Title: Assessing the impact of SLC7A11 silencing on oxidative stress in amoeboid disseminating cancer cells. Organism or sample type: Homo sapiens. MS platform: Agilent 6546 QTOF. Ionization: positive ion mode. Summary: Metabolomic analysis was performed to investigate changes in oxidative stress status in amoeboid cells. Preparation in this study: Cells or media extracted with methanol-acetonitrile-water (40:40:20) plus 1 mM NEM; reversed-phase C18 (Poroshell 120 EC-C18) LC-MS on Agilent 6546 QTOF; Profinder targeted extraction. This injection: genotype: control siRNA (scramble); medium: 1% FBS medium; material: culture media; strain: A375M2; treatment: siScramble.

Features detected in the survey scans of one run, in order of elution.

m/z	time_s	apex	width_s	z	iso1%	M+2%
255.132	538	6.4e3	5	-	-	-
277.114	538	6.1e3	6	-	-	-
124.075	539	3.9e4	7	1	10	-
144.101	539	3.4e4	7	1	8	-
141.065	539	3.3e4	7	-	-	-
479.022	539	3.3e4	9	1	16	-
551.202	539	2.9e4	6	1	27	-
699.166	539	2.7e4	6	1	27	-
633.003	539	2.6e4	7	1	16	-
507.228	539	2.2e4	6	1	37	22
793.322	539	2.1e4	6	1	43	18
441.064	539	1.9e4	8	1	28	-
529.214	539	1.8e4	6	-	-	-
311.106	539	1.7e4	7	1	29	15
721.145	539	1.7e4	7	1	32	-
155.080	539	1.6e4	8	-	-	-
494.989	539	1.5e4	9	-	-	-
110.059	539	1.3e4	9	-	-	-
113.070	539	1.2e4	7	-	-	-
545.186	539	1.2e4	7	1	34	-
765.328	539	1.2e4	5	1	39	-
197.362	539	1.1e4	7	-	-	-
115.086	539	1.0e4	7	-	-	-
303.069	539	1.0e4	6	-	-	-
787.308	539	1.0e4	5	-	-	-
197.378	539	1.0e4	5	-	-	-
676.965	539	9.3e3	9	1	28	-
327.084	539	9.3e3	8	-	-	-
267.063	539	8.9e3	7	-	-	-
809.289	539	8.4e3	5	1	48	-
463.047	539	8.3e3	9	1	36	-
743.127	539	8.3e3	7	-	-	-
670.950	539	8.2e3	9	-	-	-
225.121	539	7.7e3	9	-	-	-
737.114	539	7.6e3	7	-	-	-
127.122	539	7.4e3	7	-	-	-
349.065	539	7.3e3	8	-	-	-
815.307	539	7.2e3	5	-	-	-
108.080	539	7.0e3	7	-	-	-
913.075	539	7.0e3	7	-	-	-
463.059	539	6.7e3	9	-	-	-
288.111	539	6.2e3	6	-	-	-
698.947	539	5.5e3	9	-	-	-
101.070	540	1.7e4	9	-	-	-
654.984	540	1.5e4	9	1	21	-
179.116	540	1.5e4	9	-	-	-
352.145	540	1.1e4	9	1	25	-
443.054	540	1.1e4	8	-	-	-
128.069	540	9.1e3	9	-	-	-
485.038	540	9.0e3	7	-	-	-
142.085	540	7.1e3	7	-	-	-
507.021	540	6.7e3	8	-	-	-
411.035	540	5.5e3	8	-	-	-
677.184	541	7.6e3	16	-	-	-
457.201	541	5.7e3	4	-	-	-
171.111	542	1.4e4	4	-	-	-
117.930	542	8.9e3	7	-	-	-
282.890	542	6.1e3	13	-	-	-
308.192	542	5.4e3	6	-	-	-
180.071	543	2.3e4	7	-	-	-
298.868	543	1.2e4	14	-	-	-
196.915	543	1.0e4	16	-	-	-
123.078	543	9.5e3	6	-	-	-
126.935	543	8.3e3	12	-	-	-
239.965	543	7.5e3	13	-	-	-
214.926	544	1.5e4	42	-	-	-
218.938	544	8.9e3	15	-	-	-
298.164	544	6.8e3	4	-	-	-
109.942	544	6.4e3	13	-	-	-
164.985	545	8.8e3	7	-	-	-
365.154	545	7.6e3	5	-	-	-
456.826	545	6.2e3	6	-	-	-
212.087	546	2.1e4	5	-	-	-
223.140	546	7.7e3	9	-	-	-
456.823	546	6.8e3	21	-	-	-
188.037	547	3.2e4	9	-	-	-
572.990	547	6.8e3	7	-	-	-
167.058	547	5.6e3	16	-	-	-
347.050	548	3.5e4	7	1	16	-
281.079	548	3.0e4	7	1	17	-
395.920	548	2.7e4	9	1	17	-
385.971	548	2.3e4	7	-	-	-
242.915	548	2.3e4	14	-	-	-
401.937	548	1.9e4	8	-	-	-
506.072	548	1.8e4	5	1	24	-
512.088	548	1.6e4	6	1	19	-
363.979	548	1.6e4	7	1	39	-
490.095	548	1.4e4	5	1	33	-
577.898	548	1.4e4	8	-	-	-
363.990	548	1.4e4	7	-	-	-
253.061	548	1.4e4	5	-	-	-
343.986	548	1.3e4	7	-	-	-
566.975	548	1.3e4	7	1	21	-
682.034	548	1.3e4	5	1	29	-
265.102	548	1.2e4	4	-	-	-
182.019	548	1.2e4	8	-	-	-
204.002	548	1.1e4	6	-	-	-
555.915	548	1.1e4	8	-	-	-
407.954	548	1.0e4	7	-	-	-
683.144	548	9.7e3	5	1	37	-
599.881	548	9.4e3	6	-	-	-
287.082	548	8.5e3	6	-	-	-
533.936	548	8.1e3	8	-	-	-
244.152	548	7.9e3	7	-	-	-
736.918	548	7.5e3	6	1	25	-
124.042	548	7.3e3	7	-	-	-
632.787	548	7.0e3	18	-	-	-
560.958	548	6.0e3	7	-	-	-
704.010	548	5.8e3	7	-	-	-
732.013	548	5.8e3	6	-	-	-
309.102	549	3.9e4	8	1	24	-
122.044	549	3.8e4	8	-	-	-
120.080	549	3.3e4	37	-	-	-
468.125	549	3.1e4	5	1	20	-
331.072	549	2.9e4	6	1	23	19
538.978	549	2.4e4	7	1	16	-
341.996	549	2.4e4	7	1	25	23
518.105	549	2.4e4	5	1	23	-
120.989	549	2.3e4	8	-	-	-
100.010	549	2.2e4	9	-	-	-
523.007	549	2.0e4	7	1	25	19
501.031	549	2.0e4	6	-	-	-
544.993	549	1.5e4	7	1	23	-
127.065	549	1.5e4	10	-	-	-
496.111	549	1.4e4	5	1	34	24
100.027	549	1.4e4	8	-	-	-
134.096	549	1.4e4	6	-	-	-
339.084	549	1.2e4	8	-	-	-
452.148	549	1.1e4	5	1	33	-
365.967	549	1.1e4	8	-	-	-
329.061	549	1.0e4	6	-	-	-
331.085	549	1.0e4	7	-	-	-
124.059	549	9.2e3	9	-	-	-
677.126	549	9.0e3	5	-	-	-
112.006	549	8.7e3	9	-	-	-
571.883	549	8.4e3	8	-	-	-
714.940	549	8.3e3	7	1	34	-
440.859	549	7.9e3	21	-	-	-
393.148	549	7.6e3	5	-	-	-
112.977	549	7.5e3	7	-	-	-
661.151	549	5.8e3	5	-	-	-
128.001	550	1.7e4	9	-	-	-
295.126	550	1.1e4	9	-	-	-
212.038	550	7.9e3	10	-	-	-
472.157	551	7.7e3	6	-	-	-
488.130	552	2.6e4	4	1	33	-
664.092	552	8.6e3	5	-	-	-
686.069	552	6.2e3	4	-	-	-
363.160	553	1.6e4	9	1	18	-
305.110	553	1.3e4	12	-	-	-
323.121	553	1.2e4	11	1	25	-
259.106	553	7.5e3	10	-	-	-
227.173	553	5.7e3	11	-	-	-
124.074	553	5.5e3	6	-	-	-
390.156	554	2.0e4	5	1	29	-
133.051	554	7.4e3	9	-	-	-
604.791	554	5.7e3	13	-	-	-
277.115	554	5.4e3	10	-	-	-
345.074	555	1.7e4	9	1	25	-
558.982	555	1.2e4	8	1	23	-
102.090	555	1.0e4	7	-	-	-
143.080	555	9.2e3	9	-	-	-
527.049	555	7.8e3	7	1	25	-
174.021	555	6.1e3	13	-	-	-
204.037	555	5.4e3	10	-	-	-
193.093	556	3.7e4	5	-	-	-
105.044	556	2.0e4	9	-	-	-
696.998	556	2.0e4	9	1	28	-
422.138	556	1.3e4	7	1	23	-
374.914	556	1.0e4	10	-	-	-
118.040	556	7.9e3	8	-	-	-
117.056	556	7.3e3	9	-	-	-
208.095	556	6.6e3	9	-	-	-
549.033	556	5.6e3	8	-	-	-
147.043	557	4.0e4	9	1	10	-
351.090	557	3.7e4	9	1	17	-
120.043	557	3.4e4	9	-	-	-
279.131	557	2.0e4	8	1	23	-
827.154	557	1.5e4	7	1	31	-
543.016	557	1.5e4	9	-	-	-
121.064	557	1.4e4	9	-	-	-
635.225	557	1.4e4	6	1	45	-
106.064	557	1.3e4	9	-	-	-
651.192	557	1.3e4	7	1	35	-
162.090	557	1.3e4	8	-	-	-
505.059	557	1.3e4	9	1	35	47
718.978	557	1.0e4	9	-	-	-
345.082	557	1.0e4	10	-	-	-
375.100	557	9.6e3	7	1	27	-
391.078	557	8.1e3	8	-	-	-
734.946	557	8.0e3	9	1	38	-
346.137	557	7.8e3	11	-	-	-
137.058	557	6.6e3	7	-	-	-
564.999	557	6.4e3	7	-	-	-
234.077	557	6.0e3	6	-	-	-
849.132	557	5.6e3	8	1	47	-
289.173	558	3.0e4	5	1	15	-
243.168	558	2.4e4	5	1	13	-
471.350	558	1.3e4	5	-	-	-
202.106	558	7.7e3	4	-	-	-
